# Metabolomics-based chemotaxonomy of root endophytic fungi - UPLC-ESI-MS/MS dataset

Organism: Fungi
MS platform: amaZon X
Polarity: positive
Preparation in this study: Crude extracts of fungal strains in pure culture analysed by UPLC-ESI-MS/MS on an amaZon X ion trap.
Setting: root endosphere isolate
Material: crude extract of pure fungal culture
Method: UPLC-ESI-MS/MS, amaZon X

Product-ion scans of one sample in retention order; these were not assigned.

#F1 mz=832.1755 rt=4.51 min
MAIN PEAKS [above 25% of base peak]: [342.8667 418.8655 458.7407 469.8058 514.0222 521.9596 531.8660 557.8358 558.5538 579.8473 581.0094 602.9280 634.3969 726.0846]

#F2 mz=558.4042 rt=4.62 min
MAIN PEAKS [above 25% of base peak]: [442.8922 469.8984 497.8376 514.9628 526.9336 539.8315]
OTHER PEAKS [below 25%]: [411.7407 452.7097 470.9964 471.7334 472.9279 515.1885 538.7097 539.5533]

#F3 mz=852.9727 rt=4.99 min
MAIN PEAKS [above 25% of base peak]: [398.1798 706.4354 707.4045]
OTHER PEAKS [below 25%]: [380.1292 398.3526 399.1725 560.2744 706.6526 707.5706 708.3737 708.6053 709.4161]

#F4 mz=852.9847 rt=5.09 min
MAIN PEAKS [above 25% of base peak]: [706.3943 707.3470]
OTHER PEAKS [below 25%]: [398.1693 399.1797 706.6679 707.5580 708.3733 708.5859 709.3767]

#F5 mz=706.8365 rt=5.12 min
MAIN PEAKS [above 25% of base peak]: [398.1083 560.2979 561.1909]
OTHER PEAKS [below 25%]: [366.2719 380.0678 399.1529 400.0219 560.7201 561.3293 561.6494 562.1763 563.2229 661.3342 683.7762]

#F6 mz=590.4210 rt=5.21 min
MAIN PEAKS [above 25% of base peak]: [509.9339 527.9326 553.9600 571.9517 572.9532]
OTHER PEAKS [below 25%]: [465.8862 487.9593 510.8938 511.9410 528.9569 529.8922 554.9067 555.8733 573.9888]

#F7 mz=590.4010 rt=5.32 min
MAIN PEAKS [above 25% of base peak]: [509.9223 527.9479 528.9565 553.9236 571.9457 572.9602]
OTHER PEAKS [below 25%]: [447.8307 479.9264 487.9198 510.8613 554.9464 556.0394 572.0853 574.0435]

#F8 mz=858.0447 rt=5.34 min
MAIN PEAKS [above 25% of base peak]: [589.9617 591.0369]
OTHER PEAKS [below 25%]: [487.8968 509.9282 521.1226 528.9329 572.8910 575.1785 588.9797 590.1528 592.8655 652.8085 682.3653 782.9638]

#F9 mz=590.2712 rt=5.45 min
MAIN PEAKS [above 25% of base peak]: [460.8343 509.8857 527.8810 541.8660 553.9719 555.9899 571.7097 572.0778 572.8618]
OTHER PEAKS [below 25%]: [386.9280 461.4605 487.9280 488.9904 547.8679]

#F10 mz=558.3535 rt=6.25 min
MAIN PEAKS [above 25% of base peak]: [469.8386 513.8991 514.8516 522.9600 523.1753 535.2137 554.1156]
OTHER PEAKS [below 25%]: [441.8970 495.8944 516.4193 517.7012 520.1477 534.9287 537.8347]

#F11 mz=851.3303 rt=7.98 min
MAIN PEAKS [above 25% of base peak]: [436.9763 437.9525 521.9626]
OTHER PEAKS [below 25%]: [300.8656 426.1469 459.8841 476.8351 522.8778 616.1007 618.3354 694.1470 832.1776 833.4279 834.3492]

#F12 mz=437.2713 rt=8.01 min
MAIN PEAKS [above 25% of base peak]: [189.0217 278.9888 303.0109 407.0556]
OTHER PEAKS [below 25%]: [249.9888 418.0430 421.0625]
